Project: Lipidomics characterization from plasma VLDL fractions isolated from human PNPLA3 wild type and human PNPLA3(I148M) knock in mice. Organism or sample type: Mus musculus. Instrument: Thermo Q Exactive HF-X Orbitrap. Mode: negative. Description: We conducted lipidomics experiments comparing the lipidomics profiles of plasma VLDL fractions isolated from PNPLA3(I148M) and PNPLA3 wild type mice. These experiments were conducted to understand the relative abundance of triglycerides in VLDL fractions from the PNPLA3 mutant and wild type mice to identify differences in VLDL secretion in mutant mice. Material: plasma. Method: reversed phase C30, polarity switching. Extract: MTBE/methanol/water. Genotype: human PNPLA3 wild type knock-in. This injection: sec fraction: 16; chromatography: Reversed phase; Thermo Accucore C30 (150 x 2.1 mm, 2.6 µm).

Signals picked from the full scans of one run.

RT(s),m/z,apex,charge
1163,482.9578,6.3e4,-
1164,567.5364,1.3e5,-
1164,624.8597,7.8e4,-
1165,244.1066,8.4e4,-
1165,231.0484,8.4e4,-
1165,285.9094,6.4e4,-
1166,248.9280,8.7e4,-
1166,257.1254,7.4e4,-
1166,455.4110,7.3e4,-
1166,334.0264,5.9e4,-
1167,249.1166,9.7e4,-
1167,457.1670,7.6e4,-
1168,344.0908,1.0e5,-
1168,208.0725,8.2e4,-
1168,331.1128,7.2e4,-
1168,513.4513,7.0e4,-
1168,400.1082,6.7e4,-
1169,511.4735,8.8e4,-
1169,384.0838,6.8e4,-
1170,212.9878,6.8e4,-
1170,204.9697,6.1e4,-
1171,399.9601,1.0e5,-
1172,413.0910,1.0e5,-
1172,341.1083,5.5e4,-
1172,510.8822,7.6e4,-
1173,425.4004,8.6e4,-
1173,467.9481,8.1e4,-
1174,248.8284,1.1e5,-
1174,427.1563,9.9e4,-
1174,247.9835,7.9e4,-
1175,484.9548,7.9e4,-
1176,524.5133,8.9e4,-
1176,374.9071,7.8e4,-
1177,385.9391,8.6e4,-
1177,262.9894,8.2e4,-
1177,301.5267,6.3e4,-
1178,762.6022,1.0e5,-
1178,623.5990,8.0e4,-
1178,367.9070,7.5e4,-
1178,543.0271,7.4e4,-
1179,296.9820,9.0e4,-
1179,439.8888,7.1e4,-
1179,538.5288,6.1e4,-
1179,498.7846,1.8e5,-
1179,539.5053,8.6e4,-
1179,485.4200,8.4e4,-
1180,247.7958,1.0e5,-
1180,553.5216,7.5e4,-
1180,228.9053,7.5e4,-
1181,219.0983,7.2e4,-
1181,238.0077,5.5e4,-
1183,344.0909,7.3e4,-
1184,225.8969,8.8e4,-
1184,719.5875,8.3e4,-
1184,245.9890,6.2e4,-
1184,427.1566,5.9e4,-
1184,510.4974,5.4e4,-
1185,607.6041,7.4e4,-
1185,793.6292,7.2e4,-
1185,743.5958,7.1e4,-
1185,314.1089,6.9e4,-
1186,249.0099,1.2e5,-
1186,568.8927,8.5e4,-
1186,656.8853,7.7e4,-
1186,374.9068,7.7e4,-
1186,372.1269,7.4e4,-
1186,421.9425,7.3e4,-
1187,375.1638,8.9e4,-
1187,362.9413,8.1e4,-
1187,411.3848,8.0e4,-
1187,442.8943,7.6e4,-
1188,579.5729,8.3e4,-
1188,456.8980,6.3e4,-
1189,498.7848,1.9e5,-
1189,838.9483,1.4e5,-
1189,358.0863,9.2e4,-
1189,484.9546,7.6e4,-
1189,472.9364,7.3e4,-
1190,467.9478,8.5e4,-
1190,212.9107,7.5e4,-
1191,208.0725,1.1e5,-
1191,334.0266,8.8e4,-
1191,247.7959,8.8e4,-
1191,525.4712,8.3e4,-
1192,248.8321,8.1e4,-
1192,428.1016,7.7e4,-
1192,540.9244,7.1e4,-
1192,466.9447,6.6e4,-
1192,361.1480,6.4e4,-
1193,248.7300,8.5e4,-
1193,511.4734,8.4e4,-
1193,552.9434,6.8e4,-
1194,236.9298,1.3e5,-
1194,719.5878,1.0e5,-
1194,840.9458,9.8e4,-
1194,374.9067,7.5e4,-
1194,279.1208,6.5e4,-
1194,500.9070,6.1e4,-
1195,582.8810,5.3e4,-
1196,362.8758,1.2e5,-
